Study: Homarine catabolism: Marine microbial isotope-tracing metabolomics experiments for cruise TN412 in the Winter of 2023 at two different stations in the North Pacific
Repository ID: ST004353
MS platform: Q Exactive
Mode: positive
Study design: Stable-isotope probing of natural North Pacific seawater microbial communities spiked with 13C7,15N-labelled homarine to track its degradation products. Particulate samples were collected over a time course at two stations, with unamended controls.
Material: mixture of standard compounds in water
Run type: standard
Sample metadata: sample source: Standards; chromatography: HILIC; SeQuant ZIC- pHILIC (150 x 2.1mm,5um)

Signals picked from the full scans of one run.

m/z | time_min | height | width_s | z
125.090 | 5.95 | 3.4e4 | 25 | -
74.061 | 5.97 | 2.0e5 | 19 | -
105.070 | 5.97 | 4.8e4 | 6 | -
352.072 | 5.97 | 3.4e4 | 33 | -
335.157 | 5.97 | 3.3e4 | 12 | -
193.002 | 5.97 | 3.2e4 | 30 | -
288.289 | 5.97 | 3.2e4 | 18 | -
103.087 | 5.98 | 2.1e5 | 4 | -
415.211 | 5.98 | 3.9e4 | 13 | -
150.027 | 5.98 | 3.1e4 | 40 | -
274.274 | 6.00 | 9.5e4 | 348 | -
163.061 | 6.00 | 6.4e4 | 12 | -
88.051 | 6.00 | 4.0e4 | 24 | -
73.040 | 6.00 | 2.7e4 | 11 | -
233.112 | 6.00 | 2.5e4 | 20 | -
241.155 | 6.01 | 1.5e5 | 300 | -
312.040 | 6.01 | 1.5e5 | 52 | -
261.121 | 6.01 | 1.2e5 | 39 | -
313.176 | 6.01 | 1.1e5 | 208 | -
220.133 | 6.01 | 9.0e4 | 103 | -
161.096 | 6.01 | 7.6e4 | 182 | -
338.056 | 6.01 | 7.4e4 | 47 | -
112.051 | 6.01 | 5.9e4 | 15 | -
315.301 | 6.01 | 5.5e4 | 38 | -
64.016 | 6.01 | 5.2e4 | 20 | -
316.188 | 6.01 | 4.5e4 | 13 | -
365.207 | 6.01 | 4.3e4 | 24 | -
164.136 | 6.01 | 3.3e4 | 43 | -
366.373 | 6.01 | 2.6e4 | 5 | -
91.051 | 6.03 | 4.6e4 | 18 | -
158.081 | 6.03 | 3.6e4 | 24 | -
89.060 | 6.03 | 3.5e4 | 10 | -
386.067 | 6.03 | 3.3e4 | 25 | -
87.056 | 6.04 | 2.4e5 | 4 | -
137.082 | 6.04 | 2.1e5 | 5 | -
102.067 | 6.04 | 2.0e5 | 5 | -
117.066 | 6.04 | 1.6e5 | 4 | -
128.082 | 6.04 | 1.3e5 | 7 | -
114.066 | 6.04 | 1.3e5 | 4 | -
89.071 | 6.04 | 1.2e5 | 4 | -
151.097 | 6.04 | 1.1e5 | 4 | -
154.097 | 6.04 | 9.9e4 | 3 | -
139.098 | 6.04 | 9.7e4 | 6 | -
111.092 | 6.04 | 9.5e4 | 6 | -
152.082 | 6.04 | 9.2e4 | 5 | -
142.097 | 6.04 | 8.8e4 | 7 | -
153.077 | 6.04 | 7.7e4 | 8 | -
144.077 | 6.04 | 7.5e4 | 15 | -
141.077 | 6.04 | 7.3e4 | 6 | -
87.092 | 6.04 | 5.7e4 | 20 | -
138.102 | 6.04 | 5.7e4 | 8 | -
129.066 | 6.04 | 5.5e4 | 16 | -
99.067 | 6.04 | 5.4e4 | 5 | -
71.061 | 6.04 | 4.6e4 | 7 | -
141.113 | 6.04 | 3.8e4 | 22 | -
100.040 | 6.04 | 3.2e4 | 26 | -
107.061 | 6.04 | 2.9e4 | 19 | -
140.107 | 6.06 | 6.8e4 | 108 | -
198.185 | 6.07 | 5.3e4 | 138 | -
107.967 | 6.07 | 3.9e4 | 14 | -
228.123 | 6.07 | 3.5e4 | 7 | -
93.045 | 6.07 | 3.3e4 | 21 | -
141.102 | 6.07 | 3.0e4 | 12 | -
79.042 | 6.07 | 2.7e4 | 19 | -
355.934 | 6.09 | 4.8e4 | 8 | -
138.476 | 6.10 | 3.2e4 | 5 | -
319.054 | 6.10 | 2.9e4 | 16 | -
242.158 | 6.10 | 2.7e4 | 14 | -
405.199 | 6.12 | 6.1e4 | 18 | -
335.978 | 6.12 | 4.4e4 | 21 | -
386.067 | 6.13 | 4.4e4 | 4 | -
226.053 | 6.13 | 3.6e4 | 11 | -
141.062 | 6.13 | 3.2e4 | 9 | -
62.982 | 6.15 | 8.6e4 | 50 | -
212.033 | 6.15 | 6.6e4 | 6 | -
128.954 | 6.16 | 2.4e5 | 30 | -
294.952 | 6.16 | 1.6e5 | 26 | -
143.082 | 6.16 | 1.2e5 | 25 | -
138.477 | 6.16 | 8.1e4 | 9 | -
256.165 | 6.16 | 7.0e4 | 75 | -
112.421 | 6.16 | 6.3e4 | 5 | -
96.081 | 6.18 | 9.4e4 | 57 | -
340.348 | 6.18 | 4.1e4 | 21 | -
215.088 | 6.18 | 4.1e4 | 27 | -
384.358 | 6.18 | 4.0e4 | 43 | -
112.024 | 6.18 | 3.8e4 | 133 | -
91.030 | 6.19 | 1.1e5 | 64 | -
116.071 | 6.19 | 4.3e4 | 44 | -
160.037 | 6.19 | 4.3e4 | 8 | -
125.038 | 6.21 | 4.3e4 | 6 | -
91.055 | 6.22 | 2.2e5 | 237 | -
136.022 | 6.22 | 8.6e4 | 8 | -
78.034 | 6.22 | 7.8e4 | 21 | -
226.180 | 6.22 | 5.7e4 | 33 | -
366.373 | 6.22 | 3.6e4 | 7 | -
153.138 | 6.22 | 2.9e4 | 7 | -
290.269 | 6.24 | 6.5e4 | 68 | -
137.969 | 6.24 | 6.2e4 | 16 | -
137.047 | 6.24 | 3.5e4 | 6 | -
74.061 | 6.25 | 2.0e5 | 138 | -
